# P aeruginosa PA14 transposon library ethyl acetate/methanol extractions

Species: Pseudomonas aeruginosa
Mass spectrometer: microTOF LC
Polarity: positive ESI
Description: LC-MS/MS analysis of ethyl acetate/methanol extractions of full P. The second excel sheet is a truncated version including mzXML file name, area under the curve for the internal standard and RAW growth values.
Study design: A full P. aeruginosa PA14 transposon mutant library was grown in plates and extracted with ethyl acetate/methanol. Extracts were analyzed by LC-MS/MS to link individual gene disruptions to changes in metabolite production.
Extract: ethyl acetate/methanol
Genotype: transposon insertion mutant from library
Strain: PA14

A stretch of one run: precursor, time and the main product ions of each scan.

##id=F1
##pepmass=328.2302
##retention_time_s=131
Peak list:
229.156	1000
230.157	306
72.081	148
116.072	100
70.067	94
169.141	88
215.140	88
86.095	74
183.142	66
214.107	60

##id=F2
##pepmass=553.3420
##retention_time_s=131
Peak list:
244.132	1000
211.144	250
147.079	145
183.150	139
245.131	126
212.110	105
230.120	81
310.211	75
440.251	54
130.056	48

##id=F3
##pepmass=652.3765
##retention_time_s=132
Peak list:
314.176	1000
217.118	498
339.207	282
276.174	153
321.196	153
322.189	153
218.124	145
208.109	138
315.177	127
226.122	104

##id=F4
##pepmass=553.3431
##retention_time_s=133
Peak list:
244.133	1000
211.147	229
147.079	161
183.152	132
245.134	90
227.106	49
70.067	48
553.343	39
310.215	38
212.147	35

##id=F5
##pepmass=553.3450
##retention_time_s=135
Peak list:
244.132	1000
211.146	188
147.078	130
183.151	95
245.133	74
227.105	48
310.214	33

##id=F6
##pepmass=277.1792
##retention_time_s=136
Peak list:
183.148	1000
169.137	910
211.145	667
70.065	604
86.097	472
147.077	457
227.104	406
84.046	401
130.050	301
115.088	237

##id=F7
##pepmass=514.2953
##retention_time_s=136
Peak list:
284.124	1000
415.217	873
243.136	634
155.082	524
197.131	301
187.073	281
169.136	197
302.137	187
416.216	177
355.197	139

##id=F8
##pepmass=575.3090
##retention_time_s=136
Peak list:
428.216	1000
217.133	693
331.165	421
218.132	329
429.219	260
229.161	212
226.121	200
245.131	190
447.260	150
70.063	148

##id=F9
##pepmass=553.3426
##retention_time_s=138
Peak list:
244.130	1000
183.150	238
211.146	209
245.124	180
229.158	128
70.067	110
310.217	95
147.076	68
212.099	49
230.155	49

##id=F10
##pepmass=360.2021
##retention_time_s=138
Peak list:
229.155	1000
263.141	136
70.067	135
217.136	133
230.158	126
116.075	93
183.159	88
131.119	76
181.106	76
120.083	74

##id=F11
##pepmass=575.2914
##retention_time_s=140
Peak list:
217.133	1000
428.215	613
226.122	455
245.130	450
331.161	447
429.218	224
120.078	209
216.096	161
323.166	157
218.141	156

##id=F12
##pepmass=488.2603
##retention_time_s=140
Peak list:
244.133	1000
217.135	724
341.183	471
245.128	365
120.081	231
147.076	216
227.105	165
342.181	101
233.133	87
261.131	84

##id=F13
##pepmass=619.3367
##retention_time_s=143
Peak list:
244.167	1000
376.172	427
229.105	233
201.112	180
226.154	180
245.131	174
104.050	163
488.295	163
147.111	154
377.178	151

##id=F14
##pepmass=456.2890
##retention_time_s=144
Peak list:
226.120	1000
357.214	860
242.152	629
197.134	619
243.143	410
340.186	323
198.125	275
260.163	183
358.217	181
244.134	178

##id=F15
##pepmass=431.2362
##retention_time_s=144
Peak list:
141.106	1000
169.099	807
263.140	668
217.132	544
120.082	380
116.072	334
247.119	232
245.136	213
216.138	210
159.088	153

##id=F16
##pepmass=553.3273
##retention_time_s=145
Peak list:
229.155	1000
230.118	850
244.134	660
212.106	651
245.114	369
309.146	327
183.147	322
211.142	306
440.254	264
86.095	210

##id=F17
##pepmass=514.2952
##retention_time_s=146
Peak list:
229.156	1000
230.161	167
187.075	156
159.079	143
328.223	40
132.106	39
325.193	38
215.144	32
258.146	32

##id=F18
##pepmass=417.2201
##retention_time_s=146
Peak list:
155.083	1000
127.087	637
120.084	240
274.160	140
156.087	111
217.140	109
246.127	100
70.066	90
302.152	75
154.977	70

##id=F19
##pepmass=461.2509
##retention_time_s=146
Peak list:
229.155	1000
157.099	347
263.138	286
205.101	275
70.066	211
360.193	169
230.158	135
101.074	111
233.101	88
158.098	78

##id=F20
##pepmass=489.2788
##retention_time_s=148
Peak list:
233.130	1000
211.145	901
261.127	709
136.077	665
183.152	622
263.142	457
279.135	422
70.065	228
376.188	225
116.073	207

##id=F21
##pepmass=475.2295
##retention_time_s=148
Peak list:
229.156	1000
171.078	405
219.077	252
70.065	111
230.158	107
220.088	91
159.059	89
194.095	83
462.549	83
244.146	75

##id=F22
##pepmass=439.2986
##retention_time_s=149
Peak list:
229.157	1000
183.152	743
326.209	592
211.145	411
327.215	187
70.067	138
98.060	83
116.068	75
328.212	72
230.152	62

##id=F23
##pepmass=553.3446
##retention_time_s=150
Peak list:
229.157	1000
212.106	329
325.190	215
309.147	196
440.255	168
343.198	124
211.147	118
183.149	114
184.112	105
230.158	90

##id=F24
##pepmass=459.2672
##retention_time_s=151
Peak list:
263.141	1000
360.192	826
169.133	339
229.161	116
197.137	115
361.200	105
264.144	95
98.060	86
348.191	77
213.123	53

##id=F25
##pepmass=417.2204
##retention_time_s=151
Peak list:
155.082	1000
127.089	461
120.085	341
70.066	302
116.070	279
274.163	184
218.133	165
302.151	156
289.013	112
412.221	106

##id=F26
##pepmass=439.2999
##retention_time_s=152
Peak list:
229.157	1000
326.210	844
183.151	293
211.145	279
98.059	186
70.066	151
230.158	141
327.210	96
86.096	86
195.114	84

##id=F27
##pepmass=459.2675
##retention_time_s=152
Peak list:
263.141	1000
360.193	822
264.141	198
169.135	161
361.193	148
197.129	147
70.065	84
195.116	78
229.152	72
362.202	55

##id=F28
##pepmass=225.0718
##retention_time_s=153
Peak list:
179.062	1000
207.055	255
180.065	143
170.060	90
197.070	74
208.061	68
152.051	54
171.059	50
153.047	48
225.072	43

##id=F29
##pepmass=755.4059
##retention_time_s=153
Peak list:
440.249	1000
229.155	949
212.105	864
316.156	286
183.151	189
413.196	167
213.112	157
203.070	152
343.195	143
230.160	133

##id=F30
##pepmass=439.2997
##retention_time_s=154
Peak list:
229.156	1000
326.210	956
183.150	661
211.146	529
327.211	225
230.161	126
70.066	121
98.062	95
195.115	88
212.146	81

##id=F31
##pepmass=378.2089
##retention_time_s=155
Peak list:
167.083	1000
229.155	979
212.104	956
239.138	635
157.061	623
70.066	451
184.110	409
203.069	392
86.098	389
201.124	323

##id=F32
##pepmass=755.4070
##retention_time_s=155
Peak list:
229.157	1000
440.252	827
212.105	746
441.253	223
184.111	160
230.159	131
316.153	123
167.084	106
413.206	103
527.250	82

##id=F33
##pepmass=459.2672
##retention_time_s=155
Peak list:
263.142	1000
360.193	685
169.135	281
361.194	209
195.112	113
229.153	109
264.150	88
197.133	86
245.132	81
126.060	80

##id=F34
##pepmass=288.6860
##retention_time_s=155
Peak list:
110.072	1000
178.136	683
223.157	555
251.149	184
70.066	149
206.130	112
172.027	105
128.050	96
116.071	84
117.080	84

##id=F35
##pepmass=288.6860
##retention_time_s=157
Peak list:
110.073	1000
223.156	620
178.135	550
111.077	295
251.151	245
116.072	181
93.044	144
86.098	134
179.139	127
206.125	83

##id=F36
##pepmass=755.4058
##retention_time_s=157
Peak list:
212.104	1000
229.155	802
440.248	480
167.085	225
441.255	166
309.149	164
316.151	161
86.095	142
565.255	131
230.160	126

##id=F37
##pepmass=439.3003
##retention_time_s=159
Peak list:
211.146	1000
183.151	885
229.156	262
326.209	126
86.097	116
184.153	104
212.148	97
116.072	90
70.065	82
324.227	65

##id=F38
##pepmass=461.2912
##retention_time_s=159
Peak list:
263.140	1000
360.194	898
364.218	675
169.136	333
197.128	318
264.135	235
195.117	172
361.188	163
251.140	158
70.066	117

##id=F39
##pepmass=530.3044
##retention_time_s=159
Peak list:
229.156	1000
217.134	329
383.227	272
286.179	219
155.083	199
127.087	146
218.134	122
284.134	105
268.169	97
302.151	76

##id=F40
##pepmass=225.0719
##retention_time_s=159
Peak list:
179.060	1000
207.054	511
225.069	193
180.066	192
197.067	110
181.076	99
152.050	88
208.057	82
153.043	72
171.059	44

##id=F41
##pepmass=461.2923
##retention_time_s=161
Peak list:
263.140	1000
169.136	684
360.193	617
264.141	364
361.196	325
197.130	179
70.065	148
362.195	146
170.139	124
213.119	112

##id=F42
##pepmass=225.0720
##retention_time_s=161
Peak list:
179.062	1000
207.058	230
180.065	141
197.074	98
152.052	92
170.060	46
153.047	45
208.066	40
181.071	39
171.054	31

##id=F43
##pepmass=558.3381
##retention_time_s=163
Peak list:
263.140	1000
360.193	861
361.199	159
264.142	114
171.150	60
195.115	50

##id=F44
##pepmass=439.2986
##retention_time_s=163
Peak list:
211.145	1000
183.150	759
229.155	312
326.206	191
70.066	168
212.147	117
116.073	97
184.150	91
126.052	63
230.160	55

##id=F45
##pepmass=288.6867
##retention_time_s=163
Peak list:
110.073	1000
223.158	742
178.136	424
116.074	249
251.148	164
224.157	149
111.076	92
117.080	85
179.135	66
70.070	63

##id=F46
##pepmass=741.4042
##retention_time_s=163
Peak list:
230.114	1000
512.285	775
741.393	576
484.291	475
365.215	375
155.084	292
337.218	283
183.150	234
513.288	218
399.209	207

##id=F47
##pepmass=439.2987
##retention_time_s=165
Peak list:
183.148	1000
211.147	506
326.210	474
229.158	332
324.225	264
184.152	146
116.074	125
215.137	107
86.094	102
70.067	100

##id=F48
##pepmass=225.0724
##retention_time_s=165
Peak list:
179.063	1000
207.058	533
225.069	275
152.051	203
180.065	174
197.075	117
208.061	111
181.077	92
170.058	84
171.057	55

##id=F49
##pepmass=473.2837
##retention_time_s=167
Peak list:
229.157	1000
217.137	349
247.056	144
70.068	103
230.161	90
248.056	83
246.061	67
246.137	54
245.125	49
120.076	47

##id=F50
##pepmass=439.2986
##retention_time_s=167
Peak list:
211.142	1000
229.156	751
326.209	504
183.148	425
230.153	160
323.093	138
192.119	123
332.138	123
394.719	120
104.050	105

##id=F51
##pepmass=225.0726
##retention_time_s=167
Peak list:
179.062	1000
207.058	404
180.063	115
181.079	86
225.073	64
197.072	58
129.047	50
153.052	46
152.053	45
171.061	39

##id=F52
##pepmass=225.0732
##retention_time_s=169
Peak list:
179.061	1000
207.057	398
225.069	132
180.062	119
197.075	115
152.049	89
181.075	69
170.066	51
171.059	44
198.067	38

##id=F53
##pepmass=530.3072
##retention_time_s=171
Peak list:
229.157	1000
155.083	305
127.089	194
230.159	92
284.141	70
70.065	49
217.134	42
120.083	37
302.151	35
183.151	32

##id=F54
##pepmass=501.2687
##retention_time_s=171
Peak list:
230.114	1000
155.082	431
183.150	395
213.090	295
261.119	286
337.224	274
252.138	271
245.133	244
233.128	208
229.101	169

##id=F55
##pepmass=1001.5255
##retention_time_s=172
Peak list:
337.224	1000
594.326	512
365.219	450
1001.517	359
230.119	284
595.329	282
155.081	279
183.149	243
245.133	238
252.132	235

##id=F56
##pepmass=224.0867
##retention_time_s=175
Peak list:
179.062	1000
207.057	365
180.064	110
181.077	82
152.051	75
208.065	49
197.077	30

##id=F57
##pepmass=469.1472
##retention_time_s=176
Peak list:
246.066	1000
247.057	339
106.082	114
248.061	98
331.070	96
224.090	90
231.153	90
409.701	88
217.136	85
396.228	85

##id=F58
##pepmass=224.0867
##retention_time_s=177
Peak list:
179.063	1000
207.056	288
180.066	165
208.063	67
181.078	64
153.047	55
197.077	47
224.085	45
152.049	43

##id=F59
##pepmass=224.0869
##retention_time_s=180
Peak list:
179.062	1000
207.058	333
180.064	124
152.052	98
181.076	49
153.049	45
171.056	36
197.072	30

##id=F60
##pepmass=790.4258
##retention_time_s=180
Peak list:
383.229	1000
229.156	390
790.417	249
233.130	155
261.126	149
230.158	147
530.296	136
390.182	133
217.134	127
384.239	122

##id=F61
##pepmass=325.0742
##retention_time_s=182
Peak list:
172.043	1000
190.037	590
146.030	246
191.040	155
128.052	123
148.023	123
284.152	105
102.031	98
124.078	93
159.048	87

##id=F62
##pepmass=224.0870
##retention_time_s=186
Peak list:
179.062	1000
207.056	214
180.065	141
152.051	135
181.078	99
224.085	81
208.059	40
197.073	37
171.056	36
196.087	34

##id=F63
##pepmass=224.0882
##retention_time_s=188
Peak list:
179.062	1000
207.058	328
180.065	113
197.073	90
181.077	87
152.051	59
208.060	53
153.048	34

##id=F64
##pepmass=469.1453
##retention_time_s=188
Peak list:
246.066	1000
247.063	131
206.072	116
252.061	58
273.059	34
255.044	33
298.049	32

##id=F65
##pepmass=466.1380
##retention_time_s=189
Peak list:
246.065	1000
207.054	273
206.073	258
252.070	235
298.057	164
208.057	136
243.057	124
262.033	111
318.152	109
305.668	101

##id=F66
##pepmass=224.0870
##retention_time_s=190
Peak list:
179.061	1000
207.057	288
180.067	72
152.051	62
171.056	46
224.083	44
208.058	43
197.074	35
153.046	32

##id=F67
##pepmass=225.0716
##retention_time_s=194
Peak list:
179.063	1000
207.057	356
180.062	248
208.060	84
197.072	79
170.057	63
152.050	50
153.043	48
171.056	47
128.051	46

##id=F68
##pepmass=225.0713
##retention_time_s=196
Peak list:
179.062	1000
207.059	241
180.065	130
152.051	96
208.059	65
197.067	60
153.048	51
181.071	42
196.094	35

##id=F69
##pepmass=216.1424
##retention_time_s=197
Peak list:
216.140	1000
159.068	985
160.070	182
172.078	143
174.090	72
93.038	70
130.065	69
158.062	65
173.078	61
179.838	50

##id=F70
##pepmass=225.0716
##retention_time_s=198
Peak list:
179.062	1000
207.058	308
180.067	160
225.068	101
197.076	84
152.051	82
153.046	58
208.062	38
171.058	32

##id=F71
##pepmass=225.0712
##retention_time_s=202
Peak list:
179.062	1000
207.058	329
180.065	119
152.052	69
208.058	53
171.060	33
153.048	32
197.073	31

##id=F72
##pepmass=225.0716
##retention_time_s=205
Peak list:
179.062	1000
207.058	294
180.064	154
197.073	73
152.050	65
208.057	43
153.048	33
170.059	31

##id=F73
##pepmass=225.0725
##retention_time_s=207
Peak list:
179.063	1000
207.058	304
180.065	110
152.051	67
197.073	59
208.060	52
153.048	43

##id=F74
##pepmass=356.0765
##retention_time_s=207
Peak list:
207.057	1000
273.055	872
255.044	561
179.061	494
253.046	373
237.034	311
225.068	279
219.022	250
208.068	196
181.082	172

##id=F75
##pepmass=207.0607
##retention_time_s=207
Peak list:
179.062	1000
180.061	115
152.050	113
125.040	102
171.059	93
170.060	91
197.075	79
129.047	78
182.869	76
181.056	66

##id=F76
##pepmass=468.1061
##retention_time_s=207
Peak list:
247.050	1000
253.049	269
207.057	241
273.057	203
225.068	188
179.062	140
255.040	77
237.030	61
248.058	48
244.161	48

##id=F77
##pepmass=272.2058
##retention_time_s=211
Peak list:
272.202	1000
270.187	753
185.082	326
159.068	291
173.084	208
184.082	195
168.079	118
212.921	88
146.045	82
172.074	77

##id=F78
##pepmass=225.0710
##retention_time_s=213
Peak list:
179.062	1000
207.059	369
152.049	111
208.062	100
180.064	80
153.047	66
171.064	54
197.073	50
107.049	38
194.983	35

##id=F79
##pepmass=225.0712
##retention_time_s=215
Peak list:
179.062	1000
207.057	217
180.063	138
152.050	79
225.068	73
208.057	65
197.065	49
123.950	47
129.044	34
199.063	33

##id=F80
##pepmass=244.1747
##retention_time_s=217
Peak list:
244.171	1000
159.069	665
172.077	278
185.082	112
160.078	98
158.060	85
242.155	85
175.064	83
184.080	72
169.064	69

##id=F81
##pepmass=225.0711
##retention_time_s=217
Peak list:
179.063	1000
207.061	278
180.064	199
152.057	151
197.070	104
225.067	104
184.077	81
194.939	65
163.076	61
198.075	54

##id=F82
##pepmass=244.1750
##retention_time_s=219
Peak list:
244.171	1000
159.070	436
172.072	162
184.078	138
160.073	105
242.150	63
146.066	60
173.084	55
185.085	50
209.936	41

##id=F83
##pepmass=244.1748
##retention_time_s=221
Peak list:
159.070	1000
172.077	495
184.079	236
160.073	218
185.083	130
173.079	72
242.150	59
175.064	49
158.064	46
146.066	43

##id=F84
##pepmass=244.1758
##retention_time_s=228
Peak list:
159.069	1000
172.077	574
160.072	232
185.085	141
173.078	107
242.154	81
184.076	70
168.081	60
130.070	57
186.092	57

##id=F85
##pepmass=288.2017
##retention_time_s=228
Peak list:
270.188	1000
159.069	410
184.076	214
286.181	176
271.190	174
288.199	142
172.075	125
160.074	113
198.096	108
175.059	75

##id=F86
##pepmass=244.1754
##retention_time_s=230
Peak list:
159.069	1000
172.076	503
242.154	297
184.073	198
160.077	173
173.082	109
158.062	108
198.092	90
186.090	70
175.070	46

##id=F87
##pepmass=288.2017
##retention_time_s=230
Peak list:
288.198	1000
270.186	910
159.070	773
286.186	419
198.097	366
175.061	233
199.106	198
160.073	189
172.080	186
271.191	186

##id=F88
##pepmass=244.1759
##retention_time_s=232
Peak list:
244.172	1000
159.069	378
172.076	154
185.084	94
184.074	66
160.078	64
242.157	61
130.065	36
146.060	36
186.086	34

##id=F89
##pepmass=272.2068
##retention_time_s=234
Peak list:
270.186	1000
172.077	801
184.078	722
185.082	579
159.070	481
160.073	171
168.082	131
198.093	101
175.058	85
186.092	77

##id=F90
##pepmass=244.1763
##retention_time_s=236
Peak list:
244.173	1000
159.070	491
172.078	174
160.073	54
173.084	29
158.062	17
130.066	16

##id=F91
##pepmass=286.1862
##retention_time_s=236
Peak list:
184.076	1000
159.075	738
284.199	451
240.144	444
175.066	379
199.094	346
172.077	327
185.085	327
189.083	268
147.064	255

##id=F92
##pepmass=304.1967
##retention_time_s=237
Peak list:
286.182	1000
287.182	210
198.092	189
172.077	186
176.072	150
268.180	148
158.059	141
185.082	122
130.062	115
159.066	105

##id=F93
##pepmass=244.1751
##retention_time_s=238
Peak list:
244.172	1000
159.069	313
172.078	170
186.057	61
160.076	37
173.079	31
184.081	27
242.150	25
214.085	17
215.094	17

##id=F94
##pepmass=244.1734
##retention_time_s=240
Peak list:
244.172	1000
159.071	508
172.080	306
187.056	116
186.051	104
160.074	72
120.050	68
105.037	60
102.967	55
68.017	48

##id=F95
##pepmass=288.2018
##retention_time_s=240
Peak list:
288.198	1000
286.185	687
186.083	251
158.062	238
202.088	235
188.073	200
199.095	181
160.078	162
156.083	159
175.068	141

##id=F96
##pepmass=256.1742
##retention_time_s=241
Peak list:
159.070	1000
184.079	945
172.078	502
186.052	492
256.174	468
175.060	353
168.085	269
198.920	264
200.081	199
204.223	184

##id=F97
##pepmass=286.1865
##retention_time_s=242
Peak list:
184.077	1000
159.070	935
175.062	820
198.092	813
162.052	640
158.063	554
186.061	482
284.198	482
172.075	468
240.133	381

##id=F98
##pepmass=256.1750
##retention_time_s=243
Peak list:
159.070	1000
256.173	718
186.059	520
184.077	480
172.077	415
185.083	375
175.068	258
198.097	246
188.076	222
146.064	218

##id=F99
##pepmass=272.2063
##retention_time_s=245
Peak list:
272.203	1000
270.187	447
184.077	404
159.071	376
172.078	290
185.084	159
186.091	73
173.082	61
160.074	58
175.060	41

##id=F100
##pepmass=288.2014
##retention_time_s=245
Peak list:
288.199	1000
286.182	394
175.063	319
159.070	208
184.078	203
186.062	167
198.093	164
174.059	128
162.054	121
199.090	95

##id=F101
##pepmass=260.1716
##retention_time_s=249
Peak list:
175.065	1000
147.069	176
188.073	174
146.061	162
176.068	121
258.178	77
186.057	57
189.079	47
159.069	44

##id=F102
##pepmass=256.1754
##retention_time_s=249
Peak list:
186.059	1000
256.174	798
184.077	790
159.070	629
175.060	448
172.079	440
198.097	309
146.059	304
185.084	259
188.074	189

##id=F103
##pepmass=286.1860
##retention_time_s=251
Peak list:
286.184	1000
184.079	802
198.094	797
159.069	376
175.063	263
188.066	184
162.056	173
172.076	172
202.082	153
226.125	145

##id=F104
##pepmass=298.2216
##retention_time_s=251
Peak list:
146.085	1000
159.071	756
172.079	526
296.201	421
145.077	388
198.098	250
168.079	217
184.072	217
186.089	204
199.054	204

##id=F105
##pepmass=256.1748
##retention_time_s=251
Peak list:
186.057	1000
172.079	820
159.069	712
256.172	522
175.066	496
200.079	283
185.081	262
184.081	260
173.082	188
158.061	149

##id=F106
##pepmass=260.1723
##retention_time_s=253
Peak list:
175.065	1000
147.069	181
188.073	151
146.061	133
176.068	108
258.184	51
189.078	51

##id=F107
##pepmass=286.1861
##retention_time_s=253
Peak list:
286.182	1000
184.078	618
198.094	399
175.064	394
159.069	323
188.074	272
146.063	234
176.072	233
212.105	197
186.062	184

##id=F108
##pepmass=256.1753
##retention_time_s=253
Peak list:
159.070	1000
184.077	677
172.075	351
175.063	324
186.061	318
185.084	296
160.076	104
188.073	80
146.060	65
173.082	56

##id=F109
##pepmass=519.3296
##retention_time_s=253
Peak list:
260.167	1000
258.186	183
261.170	183
259.182	82
378.949	35
262.170	31

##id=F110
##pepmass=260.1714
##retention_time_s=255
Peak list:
260.168	1000
175.065	613
147.068	119
188.073	89
146.062	82
176.068	58
258.183	56
189.078	37
159.070	27
186.057	24

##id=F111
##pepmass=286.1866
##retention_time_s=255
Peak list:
286.184	1000
198.094	502
184.079	472
159.069	462
186.062	231
175.064	215
162.060	183
199.094	181
183.066	175
284.200	164

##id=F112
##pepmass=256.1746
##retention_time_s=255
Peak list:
186.058	1000
175.065	629
172.077	556
159.068	520
188.067	319
184.080	198
174.059	155
185.078	140
216.095	137
201.083	134

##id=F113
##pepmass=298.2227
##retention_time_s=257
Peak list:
298.218	1000
159.067	511
172.079	348
296.203	175
160.080	108
158.061	75
184.076	73
120.044	71
188.069	65
185.082	61

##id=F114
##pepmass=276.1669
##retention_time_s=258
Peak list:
274.183	1000
175.064	377
273.209	357
188.075	271
161.074	124
159.072	87
172.072	87
276.168	75
186.099	71
160.070	70

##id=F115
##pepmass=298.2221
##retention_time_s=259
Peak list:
298.219	1000
172.078	261
160.071	206
159.071	201
296.197	109
198.920	75
184.076	71
186.101	62
173.086	58
158.066	54

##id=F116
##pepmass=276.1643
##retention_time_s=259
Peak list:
274.189	1000
273.205	571
175.066	383
160.073	171
172.076	134
173.078	116
176.066	109
161.078	98
174.092	86
147.070	75

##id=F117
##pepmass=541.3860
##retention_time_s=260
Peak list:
270.188	1000
272.203	551
271.191	115
273.206	104
239.977	30
284.206	30

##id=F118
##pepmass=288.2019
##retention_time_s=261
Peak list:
159.069	1000
286.183	906
175.063	448
172.077	370
198.094	346
186.084	302
162.057	262
184.080	252
183.070	164
188.071	157
